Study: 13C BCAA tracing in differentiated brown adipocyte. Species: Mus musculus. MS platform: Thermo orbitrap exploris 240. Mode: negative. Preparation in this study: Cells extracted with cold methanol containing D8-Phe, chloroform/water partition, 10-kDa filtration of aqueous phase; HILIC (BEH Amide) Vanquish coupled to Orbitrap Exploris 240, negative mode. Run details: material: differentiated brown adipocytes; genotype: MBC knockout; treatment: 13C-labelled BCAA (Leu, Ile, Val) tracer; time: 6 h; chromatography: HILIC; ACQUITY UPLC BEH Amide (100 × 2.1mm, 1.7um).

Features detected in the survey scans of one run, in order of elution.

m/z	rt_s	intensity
353.0011	87	5.8e5
355.0168	87	5.8e5
203.0875	87	3.3e5
263.1031	87	1.8e5
347.9712	87	1.6e5
178.0157	87	1.5e5
233.0667	87	1.4e5
394.9229	87	1.1e5
416.9050	87	8.9e4
414.9078	87	7.3e4
222.0701	87	6.7e4
202.0513	88	1.1e5
354.0230	88	1.1e5
209.0126	88	1.1e5
305.8765	88	9.3e4
85.9996	88	8.9e4
357.1551	88	8.8e4
217.8781	88	8.0e4
98.0248	88	6.6e4
90.0278	88	6.5e4
101.0244	89	5.8e5
333.9951	89	5.7e5
91.0586	89	4.6e5
205.0346	89	4.5e5
124.9841	89	2.0e5
457.3034	89	1.6e5
166.0147	89	1.1e5
545.9358	89	8.9e4
334.9171	89	8.4e4
416.0219	89	8.2e4
180.0302	89	7.7e4
363.0041	89	7.3e4
188.9426	90	2.7e5
188.9622	90	2.6e5
310.9911	90	2.5e5
124.9716	90	2.4e5
293.8979	90	9.7e4
223.9272	90	7.9e4
487.0933	90	7.1e4
151.0071	91	9.1e5
190.9434	91	9.0e5
308.9942	91	4.0e5
118.0502	91	2.6e5
336.9132	91	9.0e4
121.0314	91	7.4e4
484.8926	91	7.2e4
167.0350	91	6.7e4
270.9501	91	6.6e4
114.9345	91	6.2e4
614.8307	92	2.6e5
202.0979	92	1.7e5
349.9684	92	1.2e5
439.0569	92	9.4e4
462.8451	92	8.6e4
326.9812	92	7.7e4
196.0252	92	6.6e4
339.0040	92	6.6e4
190.9428	93	8.6e5
416.8662	93	5.3e5
190.9572	93	4.4e5
277.9235	93	2.6e5
274.9327	93	1.9e5
235.9848	93	1.4e5
186.0774	93	1.3e5
422.8578	93	1.1e5
175.0361	93	1.0e5
97.0044	93	6.8e4
285.9434	93	6.3e4
202.0871	94	7.0e5
188.9589	94	6.2e5
207.9535	94	5.5e5
122.0611	94	5.4e5
420.8604	94	3.8e5
291.9004	94	3.2e5
384.9012	94	3.2e5
188.9654	94	1.7e5
209.0669	94	1.5e5
247.9177	94	1.4e5
244.8974	94	1.3e5
80.9652	94	1.3e5
188.9225	94	1.2e5
201.0071	94	9.6e4
334.9985	94	8.4e4
543.9389	94	8.3e4
632.8017	94	8.0e4
376.8771	94	6.6e4
120.0544	94	6.7e5
274.9489	94	2.4e5
487.8671	94	2.0e5
263.1347	94	1.3e5
113.9914	94	1.3e5
289.9802	94	1.2e5
335.9921	94	1.2e5
377.9084	94	1.1e5
501.8441	94	9.8e4
111.9473	94	9.0e4
458.8513	94	8.8e4
164.0353	94	6.6e4
202.0605	95	4.6e5
202.0516	95	1.8e5
612.8336	95	1.4e5
292.9312	95	1.3e5
144.9580	95	1.0e5
346.2246	95	9.5e4
266.8785	95	9.3e4
210.9500	95	9.3e4
188.9318	95	8.0e4
165.0768	95	7.4e4
261.1377	96	3.6e5
294.9782	96	1.5e5
382.0100	96	1.4e5
121.0611	96	1.4e5
149.9593	96	1.1e5
298.9912	96	1.1e5
341.0404	96	1.1e5
109.9421	96	9.2e4
502.8507	96	7.9e4
419.1136	96	7.8e4
202.0311	96	7.7e4
338.9854	96	7.5e4
486.8755	96	7.0e4
202.1532	96	6.3e4
415.1196	97	6.7e5
418.8633	97	6.5e5
120.0600	97	4.2e5
120.0619	97	1.9e5
190.9658	97	8.6e4
178.0157	97	8.3e4
188.9835	97	8.2e4
189.9490	97	7.4e4
130.9574	97	7.3e4
628.8077	97	6.6e4
147.9622	98	4.4e5
202.0913	98	2.4e5
271.9582	98	2.3e5
288.9260	98	1.9e5
163.0398	98	1.8e5
382.9373	98	1.8e5
379.9944	98	1.3e5
364.9832	98	1.3e5
717.4723	98	8.7e4
120.0683	98	6.4e4
255.9746	99	7.4e5
288.1567	99	6.7e5
285.1823	99	6.1e5
406.8834	99	4.4e5
164.0214	99	4.0e5
188.9631	99	2.1e5
84.0091	99	1.7e5
190.9357	99	1.5e5
327.0046	99	1.2e5
207.0049	99	1.2e5
298.1047	99	1.1e5
228.9555	99	1.1e5
271.9487	99	9.8e4
365.9967	99	9.7e4
190.9578	100	4.9e5
202.0889	100	4.1e5
321.9894	100	3.8e5
192.9542	100	3.7e5
188.9605	100	3.7e5
366.0149	100	3.3e5
379.9136	100	2.7e5
193.0257	100	1.7e5
340.9518	100	1.7e5
358.9066	100	1.6e5
296.9942	100	1.5e5
338.0415	100	1.3e5
384.9345	100	1.1e5
171.9964	100	1.0e5
489.8644	100	9.6e4
421.8640	100	9.2e4
251.0060	100	8.2e4
292.1404	100	7.3e4
123.9752	100	7.0e4
114.9341	100	6.5e4
356.1711	100	6.1e4
192.9552	101	2.4e5
368.0117	101	2.0e5
363.9994	101	1.5e5
168.9995	101	1.1e5
296.9756	101	1.0e5
618.8249	101	1.0e5
113.9914	101	9.4e4
351.9993	101	3.4e5
323.0097	101	1.9e5
147.0122	101	1.0e5
381.9915	101	8.4e4
249.9106	101	7.6e4
370.9933	102	1.7e5
169.0273	102	1.1e5
482.8955	102	6.4e4
167.9973	103	1.3e5
484.8927	103	9.1e4
157.0143	103	8.4e4
253.0315	103	7.6e4
193.0719	104	6.8e5
225.0366	104	1.7e5
163.0400	104	1.6e5
352.9573	104	1.2e5
